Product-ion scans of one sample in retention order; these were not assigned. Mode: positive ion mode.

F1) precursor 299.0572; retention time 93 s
'89.060': 28
'91.933': 49
'106.066': 100
'112.100': 96

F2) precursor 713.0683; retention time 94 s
'71.038': 17
'73.035': 7
'88.064': 18
'90.061': 7
'91.927': 4
'91.933': 8
'177.044': 92
'179.041': 100
'181.038': 18
'232.045': 10
'283.051': 35
'285.047': 86
'287.045': 44
'289.040': 4
'336.054': 20
'338.050': 73
'339.049': 3
'340.047': 51
'342.045': 10
'391.053': 13
'393.050': 15
'446.054': 4

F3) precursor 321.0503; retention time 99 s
'55.055': 4
'59.061': 4
'71.050': 4
'83.050': 44
'113.000': 20
'127.016': 21
'165.031': 19
'179.047': 3
'183.042': 3
'195.042': 100
'196.045': 5
'229.002': 3
'261.029': 3
'321.050': 37

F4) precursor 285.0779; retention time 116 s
'55.055': 4
'73.066': 100
'74.069': 3
'75.045': 16
'77.016': 2
'85.029': 3
'91.032': 10
'119.026': 4
'133.042': 3
'187.089': 3
'285.077': 8

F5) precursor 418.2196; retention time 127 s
'91.055': 3
'107.086': 3
'119.050': 3
'119.086': 100
'120.089': 71
'121.092': 19
'135.081': 3
'136.084': 3

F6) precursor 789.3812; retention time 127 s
'91.929': 3
'184.073': 2
'375.178': 13
'376.180': 2
'437.194': 100
'438.197': 18

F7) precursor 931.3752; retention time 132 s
'195.042': 2
'437.194': 15
'438.197': 3
'517.173': 100
'518.177': 15

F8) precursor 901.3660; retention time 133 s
'91.930': 4
'437.194': 11
'438.198': 5
'487.163': 100
'488.165': 14

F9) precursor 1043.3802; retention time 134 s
'127.016': 5
'517.096': 3
'517.173': 100
'517.254': 2
'518.177': 12
'549.200': 79
'550.201': 12

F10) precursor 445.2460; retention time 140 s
'59.061': 100
'83.050': 10
'175.016': 4
'389.137': 10

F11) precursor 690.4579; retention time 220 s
'57.071': 4
'59.061': 16
'91.930': 9
'203.107': 15
'259.169': 100
'260.172': 13
'599.525': 2
'617.203': 2
'639.079': 2
'673.268': 2

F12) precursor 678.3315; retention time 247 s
'57.071': 16
'83.050': 30
'91.055': 5
'141.070': 5
'147.117': 28
'151.016': 3
'159.081': 4
'163.015': 4
'175.016': 5
'227.047': 4
'239.047': 10
'337.024': 63
'338.027': 5
'393.086': 30
'394.090': 4
'469.118': 13
'525.181': 49
'526.184': 9
'581.243': 74
'582.247': 16
'637.306': 100
'638.309': 26

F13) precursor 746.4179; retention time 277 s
'55.055': 2
'57.071': 4
'59.061': 7
'71.050': 7
'77.930': 3
'83.050': 36
'89.060': 2
'91.927': 3
'91.933': 8
'101.060': 4
'147.082': 2
'189.031': 100
'190.035': 5
'227.201': 3
'241.063': 47
'245.094': 52
'246.097': 3
'401.209': 90
'402.212': 16
'688.443': 2
'701.358': 67
'702.362': 19

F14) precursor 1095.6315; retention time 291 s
'86.097': 3
'91.933': 5
'104.107': 3
'184.074': 14
'427.303': 100
'428.307': 15
'691.314': 40
'692.316': 11

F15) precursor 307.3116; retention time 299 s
'91.931': 2
'139.975': 2
'149.023': 15
'176.831': 2
'285.058': 2
'307.311': 100

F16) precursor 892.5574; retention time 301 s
'70.005': 4
'91.929': 22
'104.108': 18
'146.816': 5
'163.039': 54
'184.074': 25
'203.108': 11
'219.102': 100
'219.174': 5
'259.170': 78
'260.174': 10
'450.475': 5
'844.586': 6
'864.038': 5
'892.552': 9

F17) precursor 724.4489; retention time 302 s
'59.061': 10
'88.113': 100
'89.116': 3
'91.932': 4
'724.449': 11

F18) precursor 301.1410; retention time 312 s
'91.931': 28
'93.058': 6
'102.092': 8
'106.066': 24
'161.129': 4
'278.871': 4
'301.142': 100

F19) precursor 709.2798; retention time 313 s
'57.071': 3
'59.061': 1
'78.921': 1
'83.050': 4
'91.933': 1
'133.102': 1
'141.070': 1
'147.117': 6
'184.074': 1
'189.032': 1
'198.993': 1
'239.048': 2
'275.008': 6
'295.111': 1
'351.041': 2
'407.103': 1
'441.155': 1
'463.164': 9
'464.168': 1
'651.322': 17
'652.327': 4
'709.280': 100

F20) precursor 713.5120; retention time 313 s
'59.061': 21
'91.931': 3
'99.027': 7
'147.117': 1
'184.074': 6
'301.212': 18
'302.215': 1
'315.228': 3
'329.098': 3
'343.223': 1
'353.002': 2
'401.245': 12
'402.252': 1
'409.066': 1
'435.289': 10
'436.293': 1
'475.286': 1
'541.155': 5
'597.221': 4
'653.283': 12
'654.289': 3
'713.512': 100

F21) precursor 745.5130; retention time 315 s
'56.966': 3
'59.061': 28
'91.932': 2
'131.002': 2
'149.012': 5
'295.194': 20
'296.198': 2
'313.205': 100
'314.209': 12
'331.216': 48
'332.218': 6
'369.231': 8
'387.241': 10
'415.237': 49
'416.240': 6
'607.465': 5
'625.471': 5
'699.512': 6
'700.504': 2

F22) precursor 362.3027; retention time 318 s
'57.071': 5
'80.091': 5
'90.978': 8
'99.912': 7
'129.019': 12
'185.081': 8
'205.858': 6
'327.252': 11
'362.304': 100

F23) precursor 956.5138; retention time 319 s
'86.097': 23
'125.000': 14
'184.074': 100
'185.077': 5
'956.523': 15

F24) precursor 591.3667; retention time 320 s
'59.061': 100
'91.930': 6
'133.065': 6
'167.053': 3
'177.091': 16
'178.094': 3
'223.115': 7
'279.178': 42
'280.182': 5

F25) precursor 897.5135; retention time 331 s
'86.097': 4
'88.113': 100
'91.929': 22
'184.074': 34
'386.258': 4
'544.145': 3
'897.508': 16

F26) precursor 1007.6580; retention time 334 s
'86.097': 28
'91.928': 8
'91.934': 7
'104.108': 3
'125.000': 17
'184.073': 100
'185.076': 3
'707.986': 2

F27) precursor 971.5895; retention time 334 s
'86.097': 13
'91.931': 3
'104.107': 1
'107.948': 2
'107.957': 4
'108.068': 1
'125.000': 5
'184.074': 44
'185.077': 2
'219.175': 2
'259.170': 1
'301.179': 2
'369.202': 5
'385.201': 3
'443.244': 4
'529.278': 6
'693.394': 7
'694.397': 1
'715.510': 1
'719.415': 4
'899.513': 1
'971.587': 100

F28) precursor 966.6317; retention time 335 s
'184.073': 5
'188.083': 4
'203.107': 22
'259.169': 100
'260.173': 13
'637.411': 2

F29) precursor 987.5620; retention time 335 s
'86.097': 10
'91.932': 5
'125.001': 6
'184.074': 42
'185.077': 2
'270.324': 1
'913.523': 2
'954.576': 1
'987.563': 100

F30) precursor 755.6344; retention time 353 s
'59.061': 100
'86.097': 5
'88.113': 4
'91.927': 6
'91.933': 19
'184.074': 63
'185.078': 5
'397.695': 3
'479.778': 3

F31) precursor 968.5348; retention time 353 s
'86.097': 29
'91.932': 13
'125.000': 16
'184.074': 100
'185.078': 3
'285.785': 2
'462.732': 2
'496.833': 2
'525.474': 3
'640.911': 2
'689.502': 2
'691.291': 3
'736.965': 3
'968.538': 20

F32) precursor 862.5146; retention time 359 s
'86.097': 17
'91.929': 4
'113.886': 2
'125.000': 8
'184.074': 100
'328.355': 2
'862.506': 11

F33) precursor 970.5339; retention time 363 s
'86.097': 19
'91.930': 11
'125.000': 9
'184.074': 100
'185.077': 3
'897.505': 3
'970.538': 13

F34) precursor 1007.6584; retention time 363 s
'71.074': 6
'71.086': 4
'86.097': 22
'91.928': 9
'91.933': 11
'125.000': 19
'184.074': 100
'185.076': 7
'296.343': 6
'779.197': 5
'942.465': 5

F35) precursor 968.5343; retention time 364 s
'86.097': 21
'91.933': 6
'125.000': 12
'184.074': 100
'185.078': 3
'219.102': 2
'968.532': 18

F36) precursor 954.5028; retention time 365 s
'86.097': 19
'91.931': 7
'104.107': 2
'125.000': 10
'184.074': 100
'185.077': 4
'750.029': 2
'918.511': 3
'954.497': 10

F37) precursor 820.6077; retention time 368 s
'86.097': 17
'104.107': 2
'125.001': 10
'184.074': 100
'784.578': 8
'785.597': 2
'802.594': 6

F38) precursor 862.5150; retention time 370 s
'86.097': 14
'91.928': 7
'91.934': 5
'125.000': 5
'184.074': 100
'862.504': 10

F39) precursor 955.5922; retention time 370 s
'86.097': 24
'91.932': 3
'104.107': 3
'125.000': 8
'184.073': 100
'219.174': 2
'955.595': 44

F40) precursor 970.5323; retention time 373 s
'86.097': 21
'91.930': 3
'125.000': 13
'184.074': 100
'185.078': 5
'970.534': 19

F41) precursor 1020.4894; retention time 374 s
'86.097': 22
'104.108': 2
'125.000': 12
'184.074': 100
'185.078': 7
'1020.492': 19

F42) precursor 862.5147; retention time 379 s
'60.082': 4
'86.097': 16
'125.000': 10
'184.074': 100
'185.077': 3
'862.512': 14

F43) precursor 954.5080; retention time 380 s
'86.097': 20
'91.932': 2
'125.000': 13
'184.074': 100
'185.078': 3
'954.500': 12

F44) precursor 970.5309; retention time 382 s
'86.097': 22
'91.931': 3
'104.108': 3
'125.000': 14
'184.074': 100
'185.078': 6
'970.531': 18

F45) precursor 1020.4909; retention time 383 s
'86.097': 22
'88.113': 2
'91.931': 11
'125.000': 14
'184.074': 100
'185.078': 5
'1020.487': 17

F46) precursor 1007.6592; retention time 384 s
'86.097': 29
'91.930': 39
'105.891': 4
'125.000': 8
'174.212': 4
'180.220': 5
'184.073': 100
'185.077': 4
'393.313': 5
'760.959': 6
'1007.660': 6

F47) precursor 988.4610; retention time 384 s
'71.073': 4
'86.097': 29
'91.931': 18
'125.000': 13
'184.074': 100
'185.077': 4
'857.220': 2
'988.449': 27

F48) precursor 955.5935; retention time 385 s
'86.097': 9
'91.928': 4
'91.935': 1
'125.000': 5
'184.074': 43
'185.078': 1
'219.174': 10
'259.171': 1
'301.177': 6
'357.204': 2
'369.204': 8
'427.248': 1
'443.244': 3
'473.255': 1
'677.403': 6
'703.419': 3
'955.592': 100

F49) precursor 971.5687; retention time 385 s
'86.097': 22
'91.931': 10
'98.985': 2
'107.954': 3
'125.000': 10
'184.074': 100
'185.077': 7
'971.565': 91

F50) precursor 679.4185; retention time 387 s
'50.985': 3
'59.061': 22
'81.998': 4
'91.931': 31
'97.081': 4
'195.945': 4
'327.326': 4
'479.724': 4
'679.420': 100

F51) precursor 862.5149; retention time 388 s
'60.082': 2
'86.097': 17
'91.933': 4
'125.000': 11
'184.074': 100
'862.517': 13

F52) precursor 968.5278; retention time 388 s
'86.097': 20
'91.930': 4
'125.000': 11
'184.074': 100
'259.170': 4
'968.530': 13

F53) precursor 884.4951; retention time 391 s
'69.942': 3
'71.074': 3
'86.097': 57
'91.927': 5
'91.933': 14
'95.086': 3
'125.000': 6
'146.982': 34
'184.074': 100
'546.722': 3
'575.842': 3
'611.465': 15
'612.466': 5
'629.475': 76
'630.481': 20
'665.453': 10
'686.451': 3
'789.441': 5
'825.414': 12
'848.524': 9
'849.517': 4
'884.496': 60

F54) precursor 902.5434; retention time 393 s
'86.097': 21
'91.931': 3
'125.000': 11
'184.074': 100
'185.077': 4
'902.548': 7

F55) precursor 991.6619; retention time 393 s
'71.074': 3
'86.097': 30
'91.928': 4
'104.108': 2
'125.000': 15
'146.982': 6
'184.074': 100
'185.077': 6
'259.169': 2
'697.499': 3
'699.516': 17
'700.523': 5
'933.429': 2
'954.550': 3
'955.551': 2
'956.523': 3

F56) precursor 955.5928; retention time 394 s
'86.097': 21
'98.984': 2
'104.107': 2
'125.000': 12
'184.074': 100
'185.077': 5
'219.174': 8
'301.178': 5
'369.204': 5
'443.241': 3
'473.254': 2
'677.402': 5
'955.593': 92

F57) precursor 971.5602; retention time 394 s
'71.074': 2
'86.097': 20
'104.107': 2
'125.000': 13
'184.074': 100
'185.077': 7
'971.557': 19

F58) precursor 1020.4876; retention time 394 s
'71.074': 3
'86.097': 21
'91.930': 2
'98.984': 2
'104.107': 2
'125.000': 13
'184.074': 100
'185.077': 6
'1020.489': 19

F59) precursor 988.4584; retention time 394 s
'71.074': 3
'86.097': 27
'98.985': 2
'104.108': 2
'125.000': 13
'184.074': 100
'185.077': 5
'697.499': 3
'952.512': 3
'953.564': 3
'988.453': 21

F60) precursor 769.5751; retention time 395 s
'59.061': 1
'91.933': 5
'94.073': 1
'142.160': 1
'163.015': 1
'184.074': 4
'206.823': 1
'207.990': 1
'329.243': 20
'329.279': 1
'330.247': 2
'341.304': 1
'343.258': 3
'371.255': 1
'382.411': 1
'429.277': 18
'430.283': 2
'437.932': 1
'463.320': 9
'503.311': 3
'769.575': 100

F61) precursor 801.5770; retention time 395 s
'56.966': 2
'131.002': 3
'149.012': 2
'323.225': 28
'324.228': 3
'341.237': 100
'342.240': 12
'359.247': 32
'360.250': 3
'364.253': 3
'397.262': 8
'415.273': 7
'443.268': 42
'444.271': 6
'663.527': 4
'681.535': 3
'755.572': 4

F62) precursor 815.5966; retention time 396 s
'56.966': 2
'86.097': 5
'98.976': 2
'131.002': 2
'149.013': 3
'184.074': 10
'191.023': 3
'323.225': 25
'324.228': 4
'341.237': 100
'342.240': 13
'359.247': 33
'360.251': 4
'397.264': 6
'415.273': 5
'457.284': 57
'458.288': 9
'631.490': 7
'632.494': 4
'663.523': 3
'681.530': 2
'755.571': 3

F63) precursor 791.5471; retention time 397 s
'56.966': 2
'86.097': 3
'131.002': 3
'149.012': 3
'184.074': 16
'323.225': 27
'324.228': 3
'341.236': 100
'342.240': 12
'359.247': 30
'360.250': 3
'364.251': 2
'397.263': 7
'415.273': 13
'433.239': 7
'663.524': 7
'681.535': 7
'755.571': 9
'756.572': 3
'791.553': 2

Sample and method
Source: Homo sapiens
Acquired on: Q-Exactive
Preparation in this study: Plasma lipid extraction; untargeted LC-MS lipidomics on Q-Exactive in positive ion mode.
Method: positive mode LC-MS, Q-Exactive
Material: plasma
Clinical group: normal control
Study: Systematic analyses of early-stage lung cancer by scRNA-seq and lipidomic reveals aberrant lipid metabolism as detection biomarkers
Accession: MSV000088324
